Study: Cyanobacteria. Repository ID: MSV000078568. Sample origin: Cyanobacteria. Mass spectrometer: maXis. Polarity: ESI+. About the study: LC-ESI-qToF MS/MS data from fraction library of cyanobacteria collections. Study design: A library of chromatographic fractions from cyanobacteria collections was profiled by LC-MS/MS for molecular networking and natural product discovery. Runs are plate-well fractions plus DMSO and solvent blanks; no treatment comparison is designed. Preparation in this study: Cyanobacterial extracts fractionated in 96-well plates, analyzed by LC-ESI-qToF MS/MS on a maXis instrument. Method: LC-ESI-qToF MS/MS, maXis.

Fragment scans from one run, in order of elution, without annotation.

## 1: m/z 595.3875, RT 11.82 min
91.0202 32
171.1416 34
182.2035 55
185.9877 33
227.0682 54
243.2392 38
303.3367 39
313.3762 32
315.3033 35
341.3823 35
358.3044 33
363.1060 100
371.3538 34
389.0375 34
435.4200 35
446.5271 39
457.0802 35
491.4717 45
509.5398 34
511.5952 36
525.5441 100
525.6033 40
526.5988 43
539.8746 33
553.7092 35
592.6793 35
592.7780 35
593.1851 40
593.7827 43
593.8205 48

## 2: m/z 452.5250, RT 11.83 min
173.1650 70
187.0835 54
227.0060 47
234.1785 51
256.3206 46
263.2341 49
285.0743 54
315.2433 100
320.1105 58
363.9461 46
386.2765 68
413.3651 57
449.3191 83

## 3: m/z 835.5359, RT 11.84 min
56.0317 5
106.8962 4
115.0155 4
133.1013 5
154.1908 5
171.1057 4
171.1488 6
173.0132 4
173.1209 100
174.1250 10
175.0456 5
175.1695 6
176.1661 5
176.1861 7
177.1137 4
178.2041 4
201.0032 4
227.0085 26
248.1082 4
249.9709 4
365.3068 5
367.2611 4
399.3977 4
417.1496 4
431.0266 9
446.5261 4
450.3957 8
532.5421 4
567.0317 13
568.0576 4
623.5075 4
635.0331 8
640.5411 4
703.0327 5
772.7005 6
805.7209 4

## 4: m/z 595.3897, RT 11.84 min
125.0560 22
137.0922 18
159.0131 16
164.1901 17
175.1878 18
184.9327 18
227.0117 23
228.1230 20
331.2639 15
342.4204 18
363.0155 17
371.2581 18
393.0464 17
456.4270 15
457.9421 15
492.6818 25
509.3947 13
523.4084 16
525.4294 100
526.4243 12
538.7350 15
549.7154 15
550.7309 12
553.4981 16
560.9636 25
567.0475 16
592.4715 15
592.6319 12
592.7882 14
593.0191 24
593.4070 16
593.6514 27
593.7000 20
593.7896 14

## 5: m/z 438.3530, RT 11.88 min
123.1162 2
173.0488 2
212.1768 3
226.9549 3
227.1236 2
236.1285 3
252.8725 2
273.0555 2
301.2179 2
309.0750 3
311.1674 2
315.1614 2
315.1861 2
328.1464 3
349.3010 3
371.1661 2
371.2812 2
372.9590 2
374.1745 2
377.2298 3
378.9829 2
386.1690 2
389.3003 3
392.1959 2
395.2485 2
397.3603 3
399.2113 3
399.2391 2
399.7642 2
406.4092 2
435.2667 3
436.2066 3
438.3473 100

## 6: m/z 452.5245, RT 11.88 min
174.0267 8
187.0296 5
198.2232 6
203.1033 8
226.9587 6
228.2726 7
242.2847 6
317.2140 6
340.3610 8
371.1547 6
386.1378 7
386.2473 6
393.2213 6
407.9755 8
436.4842 8
449.9167 8
450.2057 6
450.2503 9
452.5181 100

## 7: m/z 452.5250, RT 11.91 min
149.0191 2
159.9740 3
170.9841 3
172.0450 2
175.0207 3
198.2233 2
218.9148 2
226.9648 3
228.2679 3
251.1218 2
262.1175 2
269.8588 2
300.3309 2
302.6878 2
315.2286 2
317.1893 2
322.0890 2
323.3260 2
339.0075 2
349.1746 2
359.2052 2
373.8821 2
383.1713 2
391.3097 4
410.2823 2
413.0768 2
421.0390 3
444.9870 2
449.2567 6
449.4020 4
450.2444 3
450.2834 6
452.5191 100

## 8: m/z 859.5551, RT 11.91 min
189.0951 7
201.0720 9
222.0948 8
226.9528 13
241.1585 8
252.8753 9
263.0689 8
308.2988 7
361.1731 7
373.1474 7
381.1287 8
416.1567 8
418.2843 8
430.8990 8
436.9127 8
494.5823 9
498.8948 9
503.1617 10
514.2537 8
537.2569 8
579.3137 9
602.4819 8
608.8739 8
643.5444 9
658.3665 7
763.3616 7
823.5341 8
841.5485 34
855.7405 11
856.0200 9
856.5721 8
856.7111 13
857.1850 12
857.5367 30
857.6938 14
859.5446 100

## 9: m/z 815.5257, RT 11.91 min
113.0806 12
150.1368 13
151.1292 17
161.1038 9
213.0911 9
226.9485 11
232.0967 10
269.0747 10
313.1895 10
319.2200 10
367.2846 9
383.2765 9
391.2821 10
406.9471 8
452.5253 9
491.3300 9
494.3314 10
511.2657 9
525.2020 10
552.3262 9
607.4554 11
656.4783 11
661.4699 10
675.7765 10
678.9673 8
682.8936 11
702.8583 8
720.5600 8
731.4730 9
745.5242 9
812.5449 13
813.1199 9
813.5002 9
813.5444 11
813.6246 8
815.5175 100

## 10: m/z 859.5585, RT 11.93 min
105.0749 23
145.1046 19
177.1360 22
187.0697 20
201.0775 18
226.9514 42
240.0655 21
291.0598 18
305.1789 19
359.1711 19
449.3258 21
453.8513 19
456.2160 20
497.1925 19
507.3353 22
524.8186 20
553.2943 29
567.3049 23
574.3281 25
581.3273 22
603.4786 20
651.8661 20
660.7992 22
690.4084 23
757.5873 20
774.4683 25
795.5635 26
797.5673 23
827.5210 21
841.5338 100
842.1879 20
842.5409 78
855.6984 20
856.6501 25
857.5161 27
857.6982 23

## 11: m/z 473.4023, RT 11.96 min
149.0941 46
158.9607 44
184.8952 51
227.7865 58
293.1477 49
305.1609 48
324.3459 44
336.9284 48
337.1477 48
348.1072 47
356.9296 60
403.2466 47
428.2891 57
429.2617 64
429.2988 63
430.3592 52
433.2592 46
433.3453 59
459.2937 57
469.1693 48
470.2951 100
470.3400 63
470.5411 69
471.2466 51
471.3192 81
471.3933 47
471.4698 46

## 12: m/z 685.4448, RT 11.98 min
111.0367 5
158.9672 8
163.0455 7
175.9510 5
197.9764 5
199.0981 5
226.9507 8
287.1542 5
316.1899 5
331.1825 5
362.9286 6
367.2229 5
375.3067 5
379.9245 5
383.2797 6
405.2617 7
430.9212 9
432.2692 5
438.1234 5
445.2947 8
446.2917 5
482.1173 6
487.5294 5
495.2500 5
535.4077 6
539.5280 5
542.9312 5
603.4876 8
621.4435 5
625.4806 5
642.5389 5
655.8195 5
682.7662 6
683.4321 67
683.6356 6
685.4379 100

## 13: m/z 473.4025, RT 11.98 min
135.0036 9
211.0619 6
270.9744 6
283.8016 7
289.1205 6
324.9128 7
388.2049 6
391.3326 8
407.3279 6
409.3629 5
429.9179 6
434.4443 8
438.2816 7
455.4675 6
459.2718 8
470.2825 5
471.2679 7
471.3345 6
471.3674 10
473.3970 100

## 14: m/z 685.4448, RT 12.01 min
158.9635 7
160.1225 6
164.0397 6
194.9638 6
196.1020 7
215.1383 6
221.1406 6
242.9356 7
276.9867 7
305.1719 9
348.7766 8
362.9376 8
381.8592 6
420.2794 6
426.2781 7
431.2770 7
432.2820 6
437.3118 9
445.2867 10
448.3896 6
451.2811 7
469.3167 6
496.2698 6
498.7824 6
518.2372 7
552.9528 6
564.6391 6
613.3239 7
615.3091 7
618.3688 6
630.4487 6
655.4689 6
681.5796 9
682.4561 6
683.4346 62
685.4363 100

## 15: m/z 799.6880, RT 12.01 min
136.1114 13
137.1140 18
200.9533 11
211.2050 11
226.9523 36
227.9491 12
237.2153 12
282.3185 14
288.1098 16
323.1361 12
354.9214 12
355.2889 12
362.9288 11
377.2335 13
407.2520 12
414.1572 12
430.9174 34
433.8642 11
498.8952 23
518.2689 14
521.4736 12
535.2655 12
539.2651 13
543.4490 12
549.4856 17
571.5507 13
608.7654 16
636.8765 11
665.4372 11
667.5223 13
691.6586 11
731.5478 14
795.5936 12
797.6082 17
797.7369 13
799.6779 100

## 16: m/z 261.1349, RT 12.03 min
84.9320 1
176.1387 2
187.0600 1
201.0915 1
201.9448 1
207.8360 1
208.9163 1
215.0594 1
218.1320 1
243.2055 1
247.1227 1
258.2680 1
259.0170 1
259.0800 3
259.1109 3
259.1381 1
259.1707 1
259.2925 1
261.1318 100

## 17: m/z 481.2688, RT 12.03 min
117.9574 6
121.0841 10
134.1287 9
181.0833 6
188.0508 7
201.0689 8
232.0843 9
254.2904 8
277.0992 6
281.9540 6
310.9671 8
329.1058 7
345.2099 6
370.8899 9
397.1417 4
411.2217 6
413.2017 8
415.2229 7
416.9646 6
440.1255 7
441.3009 24
442.3036 7
476.3969 7
478.5395 6
479.2704 7
479.5733 9
481.2635 100

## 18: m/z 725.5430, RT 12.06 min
107.0157 7
108.0766 7
163.0383 12
169.0789 8
171.0359 7
184.8846 8
194.0947 8
200.9534 7
203.1371 7
211.1226 7
254.2852 9
282.1377 8
304.2961 7
371.2448 7
419.2738 10
422.8739 7
450.3595 7
453.8846 8
456.8363 9
465.3365 7
469.3048 22
473.2654 7
492.2605 7
566.3235 7
592.6242 7
592.8247 18
642.3472 7
678.6913 7
685.4359 74
686.4330 21
687.4482 12
706.0001 8
721.4947 12
722.4877 14
722.7669 8
725.5346 100

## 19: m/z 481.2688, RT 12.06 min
150.0216 55
160.1147 39
191.0952 41
242.2875 32
254.2789 32
256.9581 35
439.4079 37
441.2967 100
442.2489 38
442.3055 64
478.5508 36
478.8018 37
479.2331 32
479.2728 35
479.5294 58
479.7560 50

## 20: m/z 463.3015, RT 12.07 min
158.9662 30
175.0625 31
195.0636 34
201.0716 31
224.1606 30
226.9539 90
232.1206 43
242.2804 36
270.3065 40
281.9338 45
327.3316 34
337.1589 34
344.8955 30
377.1327 31
393.2084 100
417.0578 30
423.0131 32
424.3264 39
451.9066 36
460.3184 36
461.2454 31
461.2847 21
461.3731 32
461.3881 28
461.4677 39

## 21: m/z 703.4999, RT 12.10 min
158.9646 10
161.1296 3
205.1953 4
224.0814 3
226.9526 20
294.9391 6
298.1206 6
299.1261 4
321.2192 3
362.9282 20
397.3062 6
430.9168 42
431.9150 5
438.3606 4
444.3063 4
445.2448 3
447.2627 4
449.2653 5
450.2881 4
453.2259 3
495.2718 5
498.9008 14
551.7905 4
566.8925 9
600.4878 3
634.8805 3
663.4639 5
669.5745 5
685.4835 4
700.5457 6
700.5989 4
700.6374 5
701.4033 14
701.4850 4
701.5609 6
703.4938 100

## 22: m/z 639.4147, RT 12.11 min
124.1169 9
141.0532 9
142.0690 9
158.9693 10
233.1175 11
243.1229 8
254.2834 8
265.9628 12
282.3031 8
284.2661 8
290.1823 10
308.3244 10
309.2897 9
317.7543 8
362.9582 9
379.2054 9
381.3517 9
430.9071 11
431.9199 9
435.1024 8
436.9643 8
469.9399 10
479.5669 9
482.5221 10
501.5755 9
507.1492 8
510.0353 9
553.3110 8
555.8654 10
570.3155 13
575.2754 8
581.3347 9
593.3738 15
618.6317 9
637.5394 28
639.4142 100

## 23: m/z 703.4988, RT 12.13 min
100.0682 2
146.1202 2
158.9615 9
196.1271 3
201.1658 2
226.9529 23
265.9722 3
294.9370 4
298.1261 2
299.1160 3
300.1355 2
327.2347 2
335.1923 2
360.1938 2
362.9276 10
363.9202 2
397.2829 5
398.2731 3
401.9434 2
430.9164 23
498.9002 7
566.8881 8
663.4515 5
664.4517 3
685.4680 3
699.1058 2
699.4553 2
700.4139 3
700.5427 3
700.6207 6
700.7528 2
701.3972 6
701.4821 4
701.5569 9
701.6454 3
703.4909 100

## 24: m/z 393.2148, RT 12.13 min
129.9846 5
158.9578 6
226.9494 14
239.1442 5
283.1350 4
305.1649 6
325.1391 5
326.3460 5
346.2869 5
366.1904 4
391.1989 5
391.2346 5
391.3093 5
393.2104 100

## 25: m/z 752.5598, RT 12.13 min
146.1137 29
149.0530 31
163.0364 30
221.0695 27
226.9516 41
233.1164 27
242.2939 28
273.1642 25
275.9343 27
281.9006 27
322.1887 26
343.2251 66
346.2462 30
361.2560 29
362.2516 31
415.2717 29
421.3163 32
430.2815 40
430.9106 26
441.2524 28
445.2934 68
459.3755 26
469.2834 45
491.2641 31
527.4159 27
593.2159 25
623.3672 26
683.4493 91
702.3670 26
704.5788 25
733.6162 26
738.1567 28
742.9825 28
748.5175 100
749.5131 57
750.6132 28

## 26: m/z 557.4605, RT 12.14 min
200.1922 8
218.9234 8
226.9507 9
247.0507 7
256.1645 9
256.2920 7
277.1788 12
321.2213 8
325.2467 8
352.8958 9
371.1736 9
372.1059 8
375.7081 10
392.1247 9
403.3254 7
465.5215 7
469.2175 8
484.2307 8
499.3514 7
508.5417 9
510.5387 11
513.3915 7
516.2003 12
538.4380 8
539.4222 9
553.6127 8
553.8890 9
554.2826 10
554.6107 9
554.8685 8
555.2811 8
555.3159 14
555.3567 16
555.4483 21
555.5359 8
557.4547 100

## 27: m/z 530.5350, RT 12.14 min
122.0936 9
131.0897 9
147.1155 11
151.0742 8
173.1246 10
189.0073 9
224.7393 8
226.9522 59
243.2118 9
245.2303 10
287.0634 10
294.9441 9
305.1545 9
308.7495 12
333.0641 13
348.0855 9
350.3430 10
362.9184 10
363.1374 11
378.1734 8
428.4710 9
465.0965 9
513.4727 12
526.5707 11
527.2737 9
527.6628 8
528.3991 8
528.5060 12
528.5519 14
530.5276 100

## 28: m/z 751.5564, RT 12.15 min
146.1181 3
226.9530 8
273.2202 2
295.1417 2
301.2098 3
318.2213 2
343.2254 4
345.2481 1
351.2277 3
359.1671 2
362.9317 3
379.9122 2
441.2613 3
442.2618 2
445.2919 4
469.2981 5
491.2745 3
492.2752 2
623.3701 3
662.7752 2
683.4418 2
684.4569 3
686.4321 2
710.3741 3
730.8588 2
747.5152 16
747.5909 3
747.7010 2
747.8466 4
748.4363 2
748.5211 20
748.8615 2
749.5228 9
749.7805 2
749.8480 3
751.5482 100

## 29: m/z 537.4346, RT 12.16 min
67.9291 44
95.0848 97
107.0817 49
109.1033 46
158.9648 54
161.1516 55
182.1051 56
197.1346 54
200.9533 48
212.2434 56
213.1171 47
226.9527 88
256.2697 48
265.9610 83
270.3067 48
271.3220 65
275.7856 55
280.3123 54
281.0558 52
283.2001 57
285.2992 43
296.3317 48
311.2304 51
312.2846 53
401.9396 49
453.7845 53
458.9390 54
471.8034 49
479.6736 57
480.5283 45
492.5513 60
534.3357 44
534.4811 60
535.1567 55
535.2194 48
535.3217 100

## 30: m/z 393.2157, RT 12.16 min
122.0912 45
189.0566 59
226.9581 100
239.0181 42
257.0700 38
350.8014 36
366.7467 41
373.2086 37
391.1954 26
391.2463 39
391.2739 35

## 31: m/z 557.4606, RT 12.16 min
137.0092 9
158.9761 8
159.1166 11
216.9285 9
226.2485 8
226.9510 8
244.1842 10
265.9657 9
270.3198 8
271.1319 10
271.3286 8
301.1314 8
305.1719 9
402.7940 9
430.3764 11
487.2661 9
491.2502 8
492.9897 9
498.8979 9
508.5507 10
509.5415 14
513.3907 16
513.4276 24
516.4285 9
517.3585 10
553.8939 9
554.3608 11
554.5989 13
554.8779 8
555.4249 10
555.5225 10
555.8300 10
557.4562 100

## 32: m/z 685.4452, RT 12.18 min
173.0783 7
213.0948 7
226.9548 15
242.2888 8
243.1259 7
243.9417 13
295.0062 7
303.1392 8
305.2497 7
311.2915 7
352.2508 6
353.2451 7
401.2594 6
419.2862 14
421.2406 6
430.9194 7
435.2019 6
445.1901 8
480.9101 6
493.3367 10
498.5579 7
520.3483 8
615.3512 7
621.6769 9
628.2944 8
642.0177 7
643.3749 7
669.4887 7
670.4964 7
681.4768 7
683.2444 7
683.3253 10
683.4401 100
683.5846 9
683.6369 16
685.4380 81

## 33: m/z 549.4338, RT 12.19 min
121.1000 32
186.0918 34
196.2199 37
208.9604 31
220.1246 28
226.2525 28
226.9506 32
263.1247 32
277.1403 26
282.3130 29
296.3409 33
298.3507 32
345.0932 34
346.1625 37
362.9315 28
366.3748 27
399.2565 29
444.4178 29
464.3949 36
465.2461 37
479.2486 31
480.5479 27
481.2657 100
482.2671 66
495.3678 27
502.3111 28
507.2567 27
507.3105 34
508.5478 79
509.3971 32
511.3755 32
520.5436 39
545.5481 27
546.6026 27
547.4275 34
547.8376 35

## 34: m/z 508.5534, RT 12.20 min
130.1353 1
138.0300 1
173.0604 2
187.1526 1
188.1013 2
230.1103 2
256.2644 5
257.2695 2
284.2231 1
284.2980 2
306.9009 1
308.0281 1
337.3077 1
341.0060 1
375.1245 1
389.3459 1
399.2654 1
438.2407 2
441.3022 4
447.3859 1
466.4914 1
467.3484 3
477.2737 1
505.3477 1
505.5224 2
506.5459 2
508.5492 100

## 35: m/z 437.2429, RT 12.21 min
181.0551 68
183.2092 87
199.1221 63
221.1539 65
302.1774 70
315.1562 62
320.8740 76
322.8951 80
371.1671 73
417.2520 72
434.2983 100
435.2326 41
435.2955 39
435.4812 63

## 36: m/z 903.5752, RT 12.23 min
158.9614 3
226.9546 14
362.9268 5
430.9182 7
498.9134 7
503.2375 5
504.2527 4
520.2590 4
521.2578 3
522.2670 5
537.2507 9
538.2611 21
539.2659 10
565.2439 13
566.2505 6
566.8897 7
567.2492 5
581.2785 7
582.2790 3
591.2663 4
606.2971 3
607.2584 8
608.2677 3
609.2679 4
624.2399 4
625.2663 20
626.2689 11
627.2778 4
634.8756 5
702.8698 8
770.8589 4
885.5513 6
886.5443 3
900.7919 4
901.5695 11
903.5663 100

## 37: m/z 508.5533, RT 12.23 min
95.0850 3
98.9348 2
111.0412 3
121.0974 3
158.9663 2
162.0678 2
254.2858 3
256.2679 14
257.2679 4
265.9662 2
270.3110 2
275.1155 3
284.2893 12
285.3024 2
306.9028 3
312.2746 2
318.8079 3
326.3574 3
335.1564 2
351.0704 3
371.1626 2
384.2866 3
413.2591 2
417.7379 3
436.9005 3
441.2874 2
465.5266 2
470.3398 2
489.5542 2
492.5046 2
505.8174 2
506.3278 2
506.5350 4
508.5465 100

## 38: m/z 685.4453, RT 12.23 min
158.9663 6
161.0632 7
195.1003 9
245.0531 6
263.1171 6
271.0701 6
271.1454 6
330.8346 6
346.8025 6
393.0481 6
430.2437 7
431.4017 7
435.3295 6
443.4143 6
445.3568 8
498.9076 8
519.1858 6
519.3546 7
532.2591 6
554.4850 7
569.3364 6
574.5197 8
583.5183 6
624.7557 6
639.4718 8
650.9171 7
669.4860 8
681.4112 7
681.4467 6
681.5114 8
683.1520 7
683.4377 100
683.5347 10
683.6248 6
683.7399 6
685.4385 81

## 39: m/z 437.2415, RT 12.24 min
150.0317 5
252.8818 7
259.0783 7
273.2173 5
297.3311 5
304.9763 7
358.1651 6
371.1627 10
406.2211 8
434.2874 4
435.2215 6
437.2375 100

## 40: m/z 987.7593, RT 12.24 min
158.9688 8
171.0103 8
174.1005 9
195.1753 7
217.0930 8
226.9528 36
239.1262 7
240.2447 9
242.9174 9
276.9606 7
294.9404 8
362.9359 16
421.1373 8
439.3376 9
496.2794 8
523.4751 7
634.8940 7
667.5294 7
714.4085 9
716.9056 8
725.5430 8
733.5074 11
734.5109 9
741.8992 8
749.5244 8
773.4638 8
773.5911 8
815.4962 14
858.3164 8
870.5696 9
928.6327 8
942.8790 8
973.2237 8
984.6411 10
985.2437 8
987.7468 100
